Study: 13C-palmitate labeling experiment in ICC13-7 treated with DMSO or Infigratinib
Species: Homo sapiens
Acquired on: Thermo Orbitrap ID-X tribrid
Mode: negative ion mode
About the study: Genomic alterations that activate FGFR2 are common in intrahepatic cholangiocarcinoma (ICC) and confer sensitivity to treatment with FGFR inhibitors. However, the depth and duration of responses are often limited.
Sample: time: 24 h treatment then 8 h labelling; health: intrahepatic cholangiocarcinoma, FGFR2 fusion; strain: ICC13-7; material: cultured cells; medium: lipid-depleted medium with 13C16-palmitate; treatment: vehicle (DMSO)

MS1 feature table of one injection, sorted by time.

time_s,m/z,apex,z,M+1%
334,189.034,2.2e5,-,-
336,145.051,1.6e5,1,12
336,173.082,1.4e5,-,-
336,147.066,1.3e5,-,-
336,158.028,1.3e5,1,8
336,309.171,1.2e5,-,-
336,129.019,1.2e5,-,-
336,116.930,9.9e4,-,-
336,115.040,1.4e6,-,-
336,166.018,4.4e5,-,-
336,134.895,2.2e5,-,-
338,76.970,1.5e6,-,-
338,103.040,1.3e6,-,-
338,178.051,8.1e5,-,-
338,130.051,6.4e5,-,-
338,157.051,2.8e5,-,-
339,180.058,4.9e5,-,-
339,159.066,1.1e5,-,-
339,117.929,9.9e4,-,-
340,178.051,1.1e6,-,-
340,131.071,2.6e5,-,-
340,193.054,2.2e5,-,-
340,204.067,1.3e5,-,-
340,187.042,1.2e5,-,-
341,175.043,1.4e6,-,-
341,103.040,1.2e6,-,-
341,100.004,1.3e5,-,-
341,194.906,1.3e5,-,-
341,144.030,1.3e5,-,-
342,166.018,4.6e5,-,-
342,141.924,1.6e5,-,-
342,183.103,1.5e5,-,-
342,117.056,1.4e5,1,10
342,113.061,1.3e5,1,7
342,132.058,1.3e5,-,-
343,143.057,3.4e5,-,-
343,132.013,3.2e5,-,-
343,157.051,2.8e5,-,-
345,115.040,1.7e6,-,-
345,88.040,3.3e5,-,-
345,132.012,3.2e5,-,-
345,116.930,1.1e5,-,-
345,122.976,1.9e5,-,-
345,129.019,1.4e5,-,-
347,212.075,8.7e5,-,-
347,132.012,5.3e5,-,-
347,157.123,1.9e5,-,-
347,132.058,1.5e5,-,-
347,117.056,1.5e5,-,-
347,145.051,1.4e5,-,-
347,237.055,1.3e5,-,-
347,79.957,1.3e5,-,-
347,113.036,1.1e5,-,-
347,147.066,1.1e5,-,-
347,100.004,1.0e5,-,-
348,175.043,1.2e6,1,22
348,180.058,1.0e6,1,12
348,103.040,3.5e5,-,-
348,134.895,2.2e5,-,-
349,194.906,1.3e5,-,-
349,218.106,1.2e5,-,-
350,115.040,1.2e6,-,-
350,132.012,1.2e6,-,-
350,140.986,9.4e5,-,-
350,179.054,6.9e5,1,5
350,130.051,6.6e5,-,-
350,134.895,4.8e5,-,-
350,157.051,3.3e5,-,-
350,189.034,3.2e5,-,-
350,134.061,2.8e5,-,-
350,115.004,1.9e5,-,-
350,176.043,1.7e5,-,-
350,136.892,1.6e5,-,-
350,144.030,1.3e5,1,4
350,176.039,1.1e5,-,-
351,136.068,1.1e5,-,-
352,175.043,1.0e6,-,-
352,115.040,5.4e5,-,-
352,130.051,2.8e5,-,-
352,103.040,2.3e5,-,-
352,134.895,2.0e5,-,-
354,140.986,1.1e6,-,-
354,117.929,2.4e5,-,-
354,136.068,1.6e5,-,-
354,122.976,1.6e5,-,-
354,194.906,1.4e5,-,-
354,144.030,1.1e5,-,-
354,140.986,3.6e5,-,-
354,159.066,1.2e5,-,-
356,134.895,5.4e5,-,-
356,189.034,3.5e5,-,-
356,160.062,2.8e5,-,-
356,176.043,1.9e5,1,11
356,309.171,1.3e5,-,-
356,176.039,1.3e5,-,-
356,145.051,1.2e5,1,12
356,114.936,1.1e5,-,-
356,147.066,1.0e5,1,12
357,115.040,7.1e5,-,-
357,116.929,7.1e5,-,-
